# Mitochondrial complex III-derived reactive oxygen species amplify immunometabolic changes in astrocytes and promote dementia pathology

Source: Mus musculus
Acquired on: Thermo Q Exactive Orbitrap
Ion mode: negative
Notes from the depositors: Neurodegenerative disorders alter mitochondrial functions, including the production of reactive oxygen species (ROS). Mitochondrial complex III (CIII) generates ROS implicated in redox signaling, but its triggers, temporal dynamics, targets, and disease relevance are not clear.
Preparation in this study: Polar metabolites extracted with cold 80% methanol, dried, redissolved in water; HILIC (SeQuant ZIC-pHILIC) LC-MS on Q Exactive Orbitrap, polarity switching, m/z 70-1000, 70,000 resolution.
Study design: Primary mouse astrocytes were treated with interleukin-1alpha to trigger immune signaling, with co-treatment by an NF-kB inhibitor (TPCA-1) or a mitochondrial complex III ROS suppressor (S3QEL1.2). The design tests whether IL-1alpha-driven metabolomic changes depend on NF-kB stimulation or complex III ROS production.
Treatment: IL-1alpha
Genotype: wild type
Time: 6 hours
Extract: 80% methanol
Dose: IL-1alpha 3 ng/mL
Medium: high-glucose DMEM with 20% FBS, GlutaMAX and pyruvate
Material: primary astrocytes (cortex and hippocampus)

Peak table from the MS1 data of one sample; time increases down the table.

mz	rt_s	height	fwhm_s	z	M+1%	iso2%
155.021	768	4.2e4	23	-	-	-
115.051	768	4.1e4	26	-	-	-
485.069	768	3.7e4	11	-	-	-
220.970	768	3.6e4	15	-	-	-
902.761	768	3.6e4	10	-	-	-
193.953	769	2.1e5	25	-	-	-
194.900	769	1.7e5	36	-	-	-
137.940	769	1.5e5	21	-	-	-
98.949	769	8.6e4	41	-	-	-
165.055	769	7.1e4	41	-	-	-
162.041	769	3.6e4	10	-	-	-
130.957	769	3.5e4	12	-	-	-
169.087	769	3.0e4	16	-	-	-
110.036	769	2.9e4	9	-	-	-
155.071	769	2.9e4	22	-	-	-
134.017	771	3.2e5	4	-	-	-
95.976	771	1.3e5	22	-	-	-
207.014	771	1.1e5	12	-	-	-
156.066	771	7.6e4	297	-	-	-
242.080	771	7.0e4	10	-	-	-
166.018	771	5.4e4	12	-	-	-
284.947	771	3.9e4	7	-	-	-
173.009	771	3.9e4	17	-	-	-
165.067	771	2.9e4	15	-	-	-
135.945	772	3.4e5	33	-	-	-
268.988	772	1.1e5	14	-	-	-
210.007	772	1.1e5	12	-	-	-
154.087	772	7.8e4	298	-	-	-
538.818	772	7.4e4	16	-	-	-
307.080	772	6.5e4	33	-	-	-
157.062	772	5.5e4	295	-	-	-
511.846	772	4.7e4	20	-	-	-
172.061	772	3.9e4	14	-	-	-
197.012	772	3.6e4	14	-	-	-
199.001	772	3.3e4	7	-	-	-
258.926	772	2.9e4	14	-	-	-
75.009	773	3.8e5	285	-	-	-
124.007	773	9.4e4	19	-	-	-
140.994	773	5.2e4	71	-	-	-
171.139	773	4.9e4	289	-	-	-
150.056	773	4.5e4	17	-	-	-
169.025	773	4.5e4	9	-	-	-
730.754	773	4.3e4	17	-	-	-
484.986	773	3.7e4	10	-	-	-
200.056	773	2.7e4	10	-	-	-
145.087	773	2.6e4	16	-	-	-
133.007	774	2.1e5	20	-	-	-
137.024	774	1.6e5	300	-	-	-
103.004	774	1.5e5	14	-	-	-
608.837	774	1.4e5	22	-	-	-
480.981	774	7.5e4	12	-	-	-
138.031	774	7.1e4	27	-	-	-
414.857	774	6.2e4	12	-	-	-
526.832	774	4.4e4	24	-	-	-
157.025	774	3.5e4	16	-	-	-
185.057	774	3.0e4	25	-	-	-
154.975	774	2.9e4	14	-	-	-
336.876	774	2.6e4	19	-	-	-
89.025	774	2.5e4	15	-	-	-
428.855	776	9.2e4	31	-	-	-
706.813	776	8.9e4	21	-	-	-
96.009	776	8.6e4	291	-	-	-
305.032	776	8.0e4	10	-	-	-
728.790	776	5.3e4	14	-	-	-
169.062	776	3.9e4	12	-	-	-
828.735	776	3.6e4	12	-	-	-
654.762	776	3.2e4	17	-	-	-
133.008	777	3.7e5	19	-	-	-
387.010	777	2.4e5	16	-	-	-
425.080	777	1.1e5	12	-	-	-
632.781	777	8.2e4	20	-	-	-
532.826	777	7.8e4	19	-	-	-
90.028	777	7.0e4	21	-	-	-
336.886	777	5.1e4	16	-	-	-
414.885	777	4.2e4	20	-	-	-
180.030	777	4.1e4	21	-	-	-
201.135	777	3.6e4	15	-	-	-
254.936	777	3.5e4	10	-	-	-
552.802	777	3.5e4	11	-	-	-
101.036	777	3.3e4	14	-	-	-
113.061	777	3.1e4	15	-	-	-
560.800	777	2.8e4	7	-	-	-
106.041	777	2.8e4	25	-	-	-
71.014	778	3.3e5	7	-	-	-
434.864	778	1.1e5	16	-	-	-
532.841	778	1.0e5	15	-	-	-
125.036	778	9.7e4	298	-	-	-
136.991	778	7.1e4	48	-	-	-
630.816	778	6.9e4	12	-	-	-
94.990	778	6.8e4	118	-	-	-
414.868	778	6.2e4	19	-	-	-
133.052	778	4.8e4	24	-	-	-
87.045	778	4.0e4	20	-	-	-
116.934	778	3.0e4	11	-	-	-
169.050	778	2.8e4	11	-	-	-
281.978	779	2.4e5	10	-	-	-
123.902	779	5.4e4	173	-	-	-
454.838	779	4.4e4	9	-	-	-
142.026	779	4.0e4	284	-	-	-
434.851	779	3.9e4	19	-	-	-
